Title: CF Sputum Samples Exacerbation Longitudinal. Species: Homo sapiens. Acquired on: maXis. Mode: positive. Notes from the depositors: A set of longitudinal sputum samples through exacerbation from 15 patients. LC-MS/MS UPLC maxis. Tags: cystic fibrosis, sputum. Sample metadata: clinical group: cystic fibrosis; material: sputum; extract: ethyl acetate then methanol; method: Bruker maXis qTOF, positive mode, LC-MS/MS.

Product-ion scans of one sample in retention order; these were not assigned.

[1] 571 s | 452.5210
452.525 / 999
450.253 / 46
424.428 / 98
420.244 / 133
413.276 / 50
383.294 / 133
371.173 / 98
362.865 / 80
337.163 / 146
326.828 / 66
324.881 / 25
324.186 / 119
311.316 / 48
300.746 / 130
248.937 / 59
236.012 / 71
228.281 / 155
222.903 / 48
219.903 / 133
189.091 / 94
161.979 / 176
132.984 / 32

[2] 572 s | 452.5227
452.523 / 999
450.280 / 70
413.265 / 117
405.296 / 157
390.179 / 72
385.186 / 105
344.859 / 100
315.102 / 70
242.280 / 132
232.910 / 152
215.256 / 92
202.940 / 122
200.957 / 105
193.977 / 90
140.954 / 115

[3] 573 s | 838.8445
836.799 / 187
836.673 / 191
836.622 / 226
836.546 / 191
835.664 / 565
778.560 / 290
777.556 / 395
775.566 / 286
768.579 / 226
768.517 / 240
766.702 / 212
692.231 / 184
676.767 / 184
654.555 / 191
653.595 / 191
652.576 / 212
498.905 / 332
442.296 / 194
441.313 / 187
430.918 / 702
362.932 / 660
226.954 / 395
207.995 / 357
186.080 / 208
184.077 / 999
158.966 / 194
146.993 / 180
145.991 / 194

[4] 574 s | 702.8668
700.592 / 79
699.755 / 73
640.471 / 116
634.401 / 82
564.579 / 98
561.537 / 84
548.830 / 90
522.580 / 81
483.797 / 71
480.864 / 101
458.846 / 70
430.913 / 75
375.260 / 71
364.263 / 95
362.936 / 116
339.288 / 76
337.280 / 87
312.268 / 90
294.941 / 179
289.156 / 87
253.248 / 70
229.958 / 86
226.953 / 664
225.259 / 81
185.073 / 75
184.075 / 999
158.966 / 211
98.986 / 103

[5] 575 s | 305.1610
303.143 / 849
273.137 / 999
236.141 / 982
226.875 / 533
213.240 / 782
212.801 / 549
212.247 / 333
200.918 / 916

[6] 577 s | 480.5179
480.519 / 999
475.867 / 60
475.485 / 38
442.300 / 50
438.483 / 67
417.161 / 53
415.310 / 52
410.211 / 82
371.169 / 44
324.150 / 87
322.872 / 35
293.133 / 29
282.284 / 53
256.265 / 196
241.041 / 37
240.920 / 52
230.928 / 85
228.244 / 75
208.946 / 80
200.949 / 65
199.060 / 49
162.940 / 50
148.963 / 60
140.958 / 172

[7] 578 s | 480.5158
480.517 / 999
478.427 / 37
477.753 / 16
464.530 / 55
462.837 / 16
452.830 / 29
420.848 / 48
407.282 / 43
397.132 / 27
386.817 / 44
351.166 / 47
343.135 / 26
329.876 / 35
327.196 / 50
315.162 / 36
299.343 / 31
298.930 / 46
284.300 / 49
264.134 / 21
256.264 / 65
240.914 / 19
229.237 / 30
175.964 / 34
168.079 / 41
140.958 / 50
135.000 / 37

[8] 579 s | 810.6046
810.602 / 796
808.599 / 98
808.302 / 64
807.629 / 69
752.531 / 93
751.526 / 330
749.515 / 71
739.570 / 100
680.251 / 62
629.553 / 231
628.543 / 81
627.537 / 202
625.514 / 107
605.560 / 143
472.906 / 95
446.344 / 61
389.306 / 71
364.298 / 62
362.941 / 68
362.270 / 70
361.280 / 92
336.936 / 80
332.919 / 74
226.956 / 171
209.012 / 72
208.001 / 386
184.074 / 999
146.982 / 137

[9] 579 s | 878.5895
876.711 / 179
876.649 / 157
876.045 / 169
811.632 / 232
811.596 / 307
810.597 / 999
808.596 / 175
808.576 / 222
782.578 / 157
770.498 / 157
762.223 / 179
687.761 / 160
683.504 / 213
567.789 / 213
541.886 / 160
540.881 / 323
498.923 / 207
472.919 / 225
468.898 / 191
456.327 / 166
432.920 / 166
430.919 / 172
376.900 / 157
346.246 / 169
278.293 / 163
218.942 / 185
191.926 / 169
184.071 / 983

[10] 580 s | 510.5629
510.564 / 999
508.333 / 148
493.557 / 95
493.285 / 140
492.548 / 100
492.229 / 100
485.554 / 108
463.848 / 122
454.492 / 106
442.229 / 92
430.857 / 85
423.809 / 159
330.881 / 119
325.897 / 145
312.877 / 90
291.163 / 92
287.311 / 122
286.312 / 151
282.316 / 161
258.281 / 145
254.280 / 100
238.910 / 135
236.079 / 164
222.906 / 103
209.084 / 151
158.971 / 122
150.127 / 151
135.002 / 100

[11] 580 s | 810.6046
810.603 / 779
808.608 / 147
808.573 / 114
807.599 / 100
752.556 / 166
751.523 / 345
750.575 / 105
750.515 / 176
749.495 / 116
744.475 / 103
730.827 / 103
676.793 / 90
629.554 / 140
628.541 / 140
627.537 / 152
625.509 / 128
526.313 / 90
404.915 / 143
338.982 / 94
265.966 / 137
226.953 / 170
209.009 / 105
208.001 / 474
200.952 / 100
184.074 / 999
164.991 / 99
146.980 / 182
124.999 / 88

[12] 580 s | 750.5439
750.544 / 282
748.511 / 183
711.409 / 175
709.477 / 149
609.534 / 185
608.520 / 170
607.509 / 172
572.789 / 190
542.507 / 175
390.277 / 329
387.298 / 425
362.280 / 290
361.278 / 999
361.161 / 156
317.158 / 146
270.981 / 190
203.179 / 464
195.104 / 164
185.072 / 425
184.075 / 923
164.010 / 263
157.097 / 172
145.998 / 151
135.120 / 143
125.001 / 177
120.971 / 151
119.092 / 164
105.070 / 149

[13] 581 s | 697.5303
697.523 / 530
695.462 / 420
695.403 / 341
664.922 / 317
659.258 / 274
638.457 / 999
588.924 / 305
515.473 / 292
514.459 / 353
420.881 / 317
392.734 / 274
379.924 / 305
364.270 / 432
338.277 / 353
337.276 / 554
333.279 / 299
311.265 / 286
308.929 / 463
299.915 / 311
287.197 / 341
280.124 / 268
267.017 / 286
263.242 / 280
263.158 / 292
226.957 / 469
219.222 / 268
200.956 / 518
158.966 / 396

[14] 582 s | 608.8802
606.405 / 115
516.832 / 179
484.199 / 157
477.344 / 124
406.832 / 154
405.284 / 136
404.928 / 227
402.840 / 112
337.920 / 139
336.918 / 157
332.883 / 133
313.194 / 118
283.254 / 160
279.086 / 118
271.983 / 130
270.990 / 285
269.083 / 136
268.945 / 127
265.961 / 109
265.102 / 106
251.134 / 145
226.952 / 400
201.963 / 136
200.954 / 999
174.943 / 209
158.963 / 336
135.001 / 154
129.987 / 173

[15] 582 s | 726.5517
724.531 / 253
679.483 / 253
668.498 / 373
667.494 / 302
666.483 / 302
589.559 / 230
586.748 / 234
586.541 / 317
585.525 / 999
565.799 / 222
544.497 / 245
542.492 / 445
448.799 / 226
439.300 / 238
430.861 / 230
390.859 / 253
361.275 / 547
330.299 / 238
249.170 / 294
234.885 / 215
226.953 / 547
203.172 / 260
200.960 / 302
197.189 / 241
184.073 / 403
135.120 / 241
123.117 / 219
120.969 / 238

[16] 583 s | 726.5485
683.239 / 439
666.486 / 358
589.565 / 641
588.530 / 375
586.527 / 572
585.529 / 999
543.499 / 566
542.499 / 808
522.830 / 381
430.840 / 329
397.275 / 578
390.879 / 364
361.278 / 560
340.298 / 416
337.277 / 323
331.280 / 364
279.266 / 358
270.973 / 375
265.274 / 335
249.159 / 341
226.953 / 439
203.184 / 531
184.076 / 410
169.192 / 323
141.161 / 370
134.106 / 329
133.101 / 347
123.122 / 358

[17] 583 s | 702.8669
699.987 / 99
655.813 / 95
638.483 / 97
610.116 / 97
502.883 / 97
498.830 / 99
365.056 / 94
364.262 / 110
362.925 / 329
359.219 / 92
340.298 / 156
339.288 / 88
338.277 / 103
337.278 / 538
307.297 / 110
298.978 / 92
295.947 / 88
294.944 / 149
263.228 / 118
262.255 / 90
240.920 / 95
226.953 / 776
186.076 / 101
184.075 / 999
158.969 / 202
155.105 / 92
150.136 / 111
123.115 / 117

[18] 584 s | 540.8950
538.623 / 181
538.579 / 145
538.352 / 126
537.615 / 129
537.581 / 118
533.437 / 96
526.395 / 101
521.561 / 49
503.499 / 118
502.500 / 175
490.839 / 123
454.178 / 123
437.358 / 150
431.832 / 129
282.284 / 99
270.973 / 140
269.988 / 104
234.123 / 131
226.954 / 99
208.943 / 129
202.000 / 104
201.957 / 110
200.954 / 999
181.085 / 107
158.967 / 150
135.004 / 170
132.986 / 164
132.961 / 148

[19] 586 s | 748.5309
748.528 / 289
745.499 / 89
744.478 / 99
707.507 / 86
706.497 / 135
705.488 / 185
572.794 / 82
510.827 / 71
486.304 / 72
437.038 / 86
411.175 / 82
365.280 / 70
361.275 / 317
312.958 / 82
270.978 / 161
269.217 / 70
267.213 / 86
226.953 / 249
200.954 / 129
186.084 / 82
185.074 / 124
184.074 / 999
164.011 / 125
159.099 / 81
158.969 / 71
125.004 / 73
123.117 / 80
109.103 / 84

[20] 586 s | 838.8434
836.626 / 443
835.677 / 470
783.526 / 274
778.540 / 207
777.602 / 481
776.607 / 289
775.525 / 203
771.508 / 289
770.613 / 297
709.526 / 270
706.849 / 188
653.574 / 199
640.849 / 184
634.858 / 184
566.888 / 297
533.928 / 207
498.904 / 702
465.247 / 360
432.929 / 184
430.918 / 999
362.935 / 793
361.286 / 203
294.944 / 203
226.953 / 800
208.001 / 199
184.074 / 402
158.965 / 203
158.146 / 195

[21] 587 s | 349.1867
349.185 / 999
251.099 / 205
179.071 / 320
106.109 / 34
95.044 / 148

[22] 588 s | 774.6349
774.630 / 121
772.908 / 86
772.624 / 122
772.514 / 85
772.497 / 88
733.500 / 89
731.512 / 89
730.476 / 102
729.490 / 148
614.815 / 92
580.770 / 88
433.306 / 82
413.272 / 81
412.306 / 83
387.290 / 85
361.277 / 170
294.942 / 95
270.977 / 85
227.955 / 128
226.954 / 288
195.002 / 85
187.085 / 81
184.075 / 999
164.008 / 165
158.964 / 85
133.101 / 86
125.004 / 81
122.099 / 181

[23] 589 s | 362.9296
345.206 / 331
344.323 / 230
324.365 / 174
283.871 / 157
265.277 / 320
226.951 / 881
190.981 / 135
163.148 / 253
158.964 / 999
135.113 / 62
128.109 / 348
109.103 / 241
90.975 / 533

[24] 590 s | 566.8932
565.269 / 79
565.123 / 64
564.609 / 67
564.404 / 100
550.000 / 67
491.827 / 77
480.842 / 59
477.279 / 56
467.542 / 73
463.240 / 51
365.854 / 62
363.919 / 51
338.176 / 51
327.343 / 48
322.876 / 77
299.308 / 64
294.945 / 147
279.172 / 64
270.289 / 42
247.921 / 64
230.934 / 56
228.954 / 51
227.967 / 94
226.954 / 999
159.967 / 73
158.966 / 575
135.004 / 100
122.031 / 91

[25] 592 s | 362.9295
361.267 / 456
361.221 / 491
300.884 / 394
287.220 / 491
226.956 / 385
214.022 / 342
200.140 / 561
165.004 / 53
162.055 / 569
159.970 / 569
158.966 / 999
150.129 / 377
90.988 / 333
90.975 / 412

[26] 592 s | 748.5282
748.530 / 521
745.608 / 115
744.503 / 165
706.501 / 176
705.489 / 241
611.554 / 206
607.572 / 186
607.511 / 181
606.551 / 108
605.557 / 209
580.800 / 137
541.807 / 149
466.554 / 229
466.522 / 151
406.977 / 114
404.905 / 119
390.278 / 160
359.266 / 114
336.935 / 176
279.275 / 131
226.951 / 131
186.082 / 108
185.077 / 211
184.076 / 999
165.014 / 106
164.007 / 351
146.005 / 103
145.108 / 135

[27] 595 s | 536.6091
534.596 / 459
534.388 / 654
532.701 / 298
489.324 / 551
469.332 / 666
462.221 / 344
371.890 / 298
370.877 / 471
366.906 / 528
357.144 / 471
317.119 / 344
299.308 / 379
291.809 / 436
284.327 / 677
284.290 / 425
270.312 / 505
265.962 / 528
249.160 / 563
240.920 / 609
239.249 / 310
238.010 / 597
215.028 / 471
203.110 / 517
200.948 / 609
198.982 / 838
165.168 / 724
129.987 / 999
128.953 / 379

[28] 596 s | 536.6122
536.609 / 999
534.370 / 74
532.320 / 69
520.281 / 80
421.240 / 90
419.237 / 84
383.848 / 121
380.354 / 102
366.910 / 90
364.284 / 72
343.234 / 133
291.122 / 104
284.302 / 163
282.287 / 139
270.312 / 76
266.972 / 108
251.090 / 137
250.116 / 92
232.919 / 102
226.954 / 135
221.968 / 206
200.952 / 80
197.975 / 100
158.965 / 127
146.983 / 94
129.988 / 112
128.948 / 104
124.051 / 110

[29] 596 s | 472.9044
471.346 / 279
471.107 / 279
470.378 / 248
470.214 / 394
457.339 / 363
457.288 / 176
429.272 / 200
420.856 / 369
380.152 / 194
352.182 / 188
336.947 / 357
277.181 / 303
270.973 / 200
206.923 / 285
201.093 / 109
200.953 / 999
191.064 / 260
161.023 / 272
158.960 / 315
135.001 / 569

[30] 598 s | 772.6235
772.630 / 49
772.620 / 85
770.595 / 69
770.507 / 128
769.504 / 61
729.497 / 51
713.563 / 47
711.539 / 158
698.503 / 44
651.535 / 72
618.259 / 51
524.479 / 46
501.902 / 48
390.863 / 55
390.289 / 53
366.933 / 47
363.936 / 68
362.929 / 209
361.278 / 46
336.923 / 43
226.953 / 267
203.175 / 50
184.075 / 999
164.007 / 70
150.124 / 44
143.081 / 47
125.001 / 51
120.969 / 103

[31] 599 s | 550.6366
550.633 / 999
548.564 / 87
548.373 / 91
547.381 / 69
543.959 / 43
533.515 / 55
515.317 / 77
483.293 / 63
472.906 / 115
346.190 / 75
345.247 / 81
344.179 / 115
336.940 / 75
310.936 / 172
298.918 / 237
283.311 / 87
278.923 / 87
276.939 / 81
268.176 / 83
240.920 / 111
229.081 / 53
226.951 / 113
208.802 / 67
200.957 / 89
158.973 / 118
137.061 / 77
135.007 / 77
130.153 / 91

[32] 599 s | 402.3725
400.244 / 328
387.259 / 272
330.900 / 433
315.180 / 245
307.078 / 280
304.864 / 314
301.893 / 293
283.261 / 314
281.151 / 363
257.159 / 377
228.909 / 251
197.972 / 286
158.969 / 440
155.063 / 230
150.117 / 426
150.092 / 999
142.962 / 356
136.114 / 335
129.993 / 335
105.068 / 426

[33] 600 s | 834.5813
776.592 / 328
775.596 / 390
775.556 / 302
770.510 / 437
769.603 / 458
767.582 / 494
766.572 / 755
749.531 / 286
707.517 / 297
694.616 / 479
653.547 / 380
651.539 / 421
638.725 / 349
498.889 / 401
446.336 / 312
425.281 / 406
413.252 / 291
362.930 / 999
361.273 / 489
347.347 / 302
302.118 / 297
294.931 / 458
226.963 / 328
208.002 / 603
184.074 / 609
164.010 / 317
158.964 / 635
120.963 / 713

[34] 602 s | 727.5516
723.539 / 248
716.815 / 304
686.436 / 186
685.459 / 208
682.552 / 202
681.461 / 230
680.484 / 233
589.558 / 366
586.523 / 369
585.539 / 270
541.482 / 226
390.285 / 208
339.292 / 500
338.279 / 251
337.276 / 999
336.265 / 217
330.284 / 214
263.242 / 254
241.204 / 186
226.952 / 344
208.184 / 258
198.123 / 192
184.073 / 279
166.010 / 205
149.133 / 205
146.983 / 202
135.004 / 192
105.070 / 195

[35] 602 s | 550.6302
550.633 / 999
548.541 / 101
547.446 / 123
547.376 / 89
522.830 / 86
502.134 / 86
490.315 / 106
418.032 / 130
415.269 / 79
414.284 / 98
413.228 / 150
413.195 / 133
390.869 / 118
366.914 / 135
346.253 / 116
335.222 / 121
330.892 / 98
323.144 / 91
313.180 / 224
299.250 / 66
263.200 / 91
259.927 / 71
240.917 / 79
230.926 / 106
225.071 / 130
190.937 / 89
182.152 / 91
158.966 / 157

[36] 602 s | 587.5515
587.559 / 999
547.362 / 219
523.800 / 183
519.264 / 191
518.861 / 203
493.333 / 166
471.354 / 154
458.928 / 175
440.816 / 158
430.857 / 219
419.294 / 162
384.191 / 256
344.836 / 166
323.183 / 203
317.903 / 195
296.992 / 195
280.171 / 154
268.946 / 158
249.160 / 227
244.984 / 199
226.958 / 240
216.929 / 195
209.951 / 207
190.088 / 219
177.048 / 244
146.983 / 252
135.125 / 154
135.000 / 183

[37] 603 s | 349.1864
349.188 / 999
347.261 / 220
303.992 / 361
264.270 / 347
124.995 / 411

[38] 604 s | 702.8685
582.888 / 94
562.769 / 86
560.509 / 136
559.506 / 140
522.535 / 142
485.391 / 83
366.898 / 88
364.261 / 187
362.928 / 154
339.287 / 233
338.279 / 116
337.276 / 701
294.939 / 338
279.278 / 162
264.267 / 99
261.260 / 92
258.946 / 86
228.957 / 150
226.954 / 999
184.074 / 714
176.064 / 89
167.141 / 108
161.131 / 85
158.965 / 185
137.133 / 89
135.125 / 91
111.118 / 120
97.069 / 100

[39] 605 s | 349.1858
349.185 / 999
347.655 / 203
326.134 / 391
264.268 / 433
214.005 / 286
203.107 / 321
184.075 / 328

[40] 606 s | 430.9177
429.362 / 130
429.319 / 127
415.285 / 135
346.283 / 120
317.254 / 127
300.887 / 157
295.129 / 117
293.133 / 122
247.176 / 117
233.154 / 237
227.970 / 145
226.951 / 482
219.139 / 147
206.130 / 160
205.123 / 122
203.147 / 142
201.124 / 152
184.108 / 152
178.090 / 130
177.090 / 120
175.116 / 137
173.133 / 145
165.089 / 664
163.072 / 125
161.098 / 115
158.965 / 999
149.097 / 140
139.078 / 182

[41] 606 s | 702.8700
563.550 / 90
559.493 / 73
544.846 / 70
524.538 / 87
522.534 / 157
500.935 / 70
466.905 / 82
440.314 / 73
430.924 / 117
383.029 / 76
364.264 / 230
362.928 / 275
339.288 / 114
338.279 / 96
337.276 / 383
297.013 / 69
294.942 / 68
284.300 / 125
280.279 / 74
263.249 / 75
226.954 / 999
200.954 / 69
184.074 / 527
158.965 / 114
150.122 / 94
129.992 / 73
111.118 / 66
95.087 / 64

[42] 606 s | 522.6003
522.597 / 999
520.825 / 97
519.595 / 59
506.532 / 101
413.831 / 81
403.327 / 97
385.182 / 79
359.072 / 85
353.239 / 106
350.924 / 90
330.878 / 90
317.917 / 88
283.257 / 70
270.322 / 88
250.960 / 135
249.924 / 77
238.157 / 126
200.946 / 115
198.956 / 115
197.969 / 128
184.073 / 61
166.935 / 115
150.132 / 85
121.065 / 122

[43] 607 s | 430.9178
429.308 / 102
428.398 / 115
363.236 / 86
324.867 / 90
311.291 / 113
296.341 / 129
289.217 / 129
243.075 / 88
235.123 / 129
233.162 / 99
228.960 / 111
227.949 / 99
226.955 / 588
224.922 / 79
191.113 / 99
189.017 / 142
177.085 / 115
166.093 / 190
165.091 / 106
163.115 / 84
163.075 / 72
159.972 / 142
159.121 / 127
158.965 / 999
149.097 / 84
143.093 / 131
123.117 / 106
121.107 / 90

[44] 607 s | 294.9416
275.018 / 462
183.105 / 500
171.064 / 379
158.967 / 999
151.126 / 389

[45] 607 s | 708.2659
706.584 / 305
674.956 / 281
669.246 / 267
668.245 / 455
667.231 / 999
576.405 / 258
544.535 / 235
544.279 / 328
528.836 / 192
524.529 / 216
507.266 / 220
480.823 / 249
453.326 / 202
448.955 / 230
439.246 / 253
433.902 / 431
420.893 / 258
417.893 / 188
415.890 / 230
329.251 / 211
265.964 / 230
226.951 / 267
216.923 / 267
200.947 / 230
185.073 / 230
184.075 / 319
158.966 / 206
150.124 / 263

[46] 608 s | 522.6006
522.600 / 999
520.244 / 76
519.618 / 63
505.511 / 86
447.257 / 82
422.843 / 75
394.906 / 60
389.165 / 60
385.819 / 91
385.311 / 61
385.186 / 78
371.153 / 89
362.857 / 69
327.239 / 102
322.873 / 78
311.288 / 88
302.862 / 99
298.906 / 76
267.278 / 71
256.266 / 67
254.907 / 80
237.111 / 99
231.061 / 89
226.965 / 54
204.929 / 97
158.963 / 108
146.982 / 116
116.053 / 86

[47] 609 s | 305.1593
305.156 / 999
303.177 / 255
290.182 / 268
246.097 / 300
214.005 / 137
213.237 / 405
212.240 / 986

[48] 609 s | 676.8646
664.809 / 179
642.412 / 140
587.505 / 189
534.844 / 182
508.320 / 207
492.861 / 140
434.885 / 154
424.855 / 287
390.851 / 144
367.211 / 200
363.138 / 158
338.989 / 326
337.942 / 158
336.934 / 501
335.258 / 175
330.881 / 189
270.986 / 203
268.947 / 165
267.974 / 196
265.969 / 186
226.954 / 186
200.954 / 999
198.976 / 172
185.184 / 161
184.073 / 224
158.963 / 245
150.127 / 193
129.991 / 235

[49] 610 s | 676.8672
674.579 / 307
673.897 / 273
673.429 / 268
635.334 / 240
556.842 / 262
494.320 / 402
482.991 / 240
476.892 / 257
474.825 / 223
404.914 / 804
383.220 / 296
346.216 / 279
336.930 / 999
335.998 / 346
333.955 / 268
311.259 / 223
294.946 / 290
270.980 / 240
265.968 / 324
228.954 / 340
227.961 / 229
226.955 / 447
200.953 / 926
184.073 / 268
136.005 / 273
135.006 / 368
132.989 / 262
96.015 / 229

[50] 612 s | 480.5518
480.555 / 999
478.262 / 64
478.231 / 58
477.492 / 87
476.774 / 45
476.666 / 53
474.838 / 76
472.807 / 94
444.299 / 44
437.350 / 51
411.332 / 47
410.739 / 107
398.792 / 74
363.286 / 80
345.228 / 69
343.157 / 64
286.977 / 76
270.741 / 36
270.319 / 56
240.926 / 73
223.096 / 82
221.117 / 54
158.968 / 74
141.964 / 104

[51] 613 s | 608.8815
607.371 / 100
606.430 / 87
605.411 / 102
576.396 / 106
566.424 / 94
564.375 / 114
536.853 / 94
533.248 / 96
475.285 / 92
434.110 / 85
404.908 / 88
336.928 / 169
322.876 / 106
310.930 / 96
298.926 / 110
289.058 / 88
282.273 / 92
270.982 / 96
269.011 / 81
268.946 / 92
265.973 / 100
259.927 / 104
226.953 / 258
200.954 / 999
197.978 / 87
162.940 / 94
158.967 / 165
135.003 / 85
